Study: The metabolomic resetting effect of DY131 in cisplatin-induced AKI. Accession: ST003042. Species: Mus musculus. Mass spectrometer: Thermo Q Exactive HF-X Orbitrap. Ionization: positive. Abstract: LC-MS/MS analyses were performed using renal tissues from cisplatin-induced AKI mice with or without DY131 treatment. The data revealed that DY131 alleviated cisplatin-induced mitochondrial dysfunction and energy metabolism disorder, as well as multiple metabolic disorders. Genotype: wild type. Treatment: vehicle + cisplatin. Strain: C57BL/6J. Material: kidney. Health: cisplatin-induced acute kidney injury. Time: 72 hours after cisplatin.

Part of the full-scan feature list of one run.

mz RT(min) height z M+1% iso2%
392.9 5.57 2.9e5 - - -
218.9 5.57 2.8e5 - - -
184.9 5.57 2.4e5 - - -
201.9 5.57 1.3e5 - - -
222.8 5.57 1.3e5 - - -
80.0 5.59 4.2e5 - - -
378.8 5.59 2.6e5 - - -
280.9 5.59 2.6e5 - - -
278.9 5.59 1.7e5 - - -
282.9 5.59 1.6e5 - - -
380.8 5.59 1.5e5 - - -
388.9 5.59 1.3e5 - - -
624.7 5.59 1.1e5 - - -
376.9 5.59 1.1e5 - - -
273.9 5.59 7.3e4 - - -
472.8 5.60 3.0e5 - - -
924.7 5.60 2.9e5 - - -
670.8 5.60 2.0e5 - - -
586.8 5.60 1.7e5 - - -
866.7 5.60 1.6e5 - - -
220.9 5.60 9.5e4 - - -
722.7 5.60 9.1e4 - - -
708.7 5.60 7.0e4 - - -
307.0 5.60 7.0e4 - - -
192.9 5.62 4.1e5 - - -
960.7 5.62 4.1e5 - - -
434.9 5.62 4.1e5 - - -
486.8 5.62 3.8e5 - - -
316.9 5.62 3.5e5 - - -
570.8 5.62 3.1e5 - - -
584.8 5.62 2.6e5 - - -
112.9 5.62 2.3e5 - - -
318.9 5.62 2.1e5 - - -
804.7 5.62 1.4e5 - - -
488.8 5.62 1.4e5 - - -
233.9 5.62 1.3e5 - - -
490.9 5.62 9.6e4 - - -
706.7 5.62 8.7e4 - - -
588.9 5.62 6.7e4 - - -
394.9 5.62 6.2e4 - - -
608.7 5.63 1.2e5 - - -
526.8 5.63 1.2e5 - - -
806.7 5.63 1.1e5 - - -
198.1 5.63 9.5e4 - - -
82.0 5.63 8.2e4 - - -
330.8 5.65 2.5e5 - - -
274.9 5.65 1.7e5 - - -
428.8 5.65 1.6e5 - - -
412.8 5.65 1.6e5 - - -
376.9 5.65 1.1e5 - - -
99.1 5.65 1.1e5 - - -
267.1 5.65 5.8e4 - - -
314.8 5.66 2.3e5 - - -
140.0 5.66 1.3e5 - - -
119.1 5.68 1.4e5 - - -
370.8 5.68 1.1e5 - - -
279.0 5.68 8.7e4 - - -
246.1 5.68 7.5e4 - - -
284.1 5.68 7.0e4 - - -
232.8 5.68 6.9e4 - - -
162.9 5.68 4.7e4 - - -
161.1 5.68 4.1e4 - - -
298.8 5.68 2.8e4 - - -
197.0 5.68 2.5e4 - - -
160.9 5.70 3.0e5 - - -
227.0 5.70 9.5e4 - - -
361.1 5.70 3.8e4 - - -
167.1 5.71 1.5e5 - - -
189.1 5.71 6.3e4 - - -
259.1 5.71 4.4e4 - - -
191.1 5.73 8.7e4 - - -
241.0 5.73 3.4e4 - - -
225.2 5.74 5.3e4 - - -
236.1 5.74 4.1e4 - - -
139.1 5.74 3.6e4 - - -
419.3 5.74 2.8e4 - - -
200.0 5.74 1.5e4 - - -
241.1 5.76 1.2e5 - - -
199.0 5.76 5.5e4 - - -
165.1 5.77 3.8e5 - - -
320.2 5.77 5.9e4 - - -
288.2 5.77 4.7e4 - - -
209.2 5.77 3.1e4 - - -
121.1 5.79 3.4e5 - - -
157.1 5.79 3.1e5 1 19 29
290.2 5.79 7.3e4 - - -
197.1 5.79 6.4e4 - - -
270.1 5.79 5.7e4 - - -
129.1 5.79 4.9e4 - - -
258.1 5.79 3.7e4 - - -
304.1 5.79 2.7e4 - - -
176.1 5.79 2.2e4 - - -
75.1 5.79 2.1e4 - - -
297.1 5.79 2.0e4 - - -
348.0 5.79 1.8e4 - - -
229.2 5.80 2.2e5 - - -
241.2 5.80 1.2e5 - - -
237.2 5.80 5.0e4 - - -
217.1 5.82 1.5e5 - - -
175.1 5.82 3.5e4 - - -
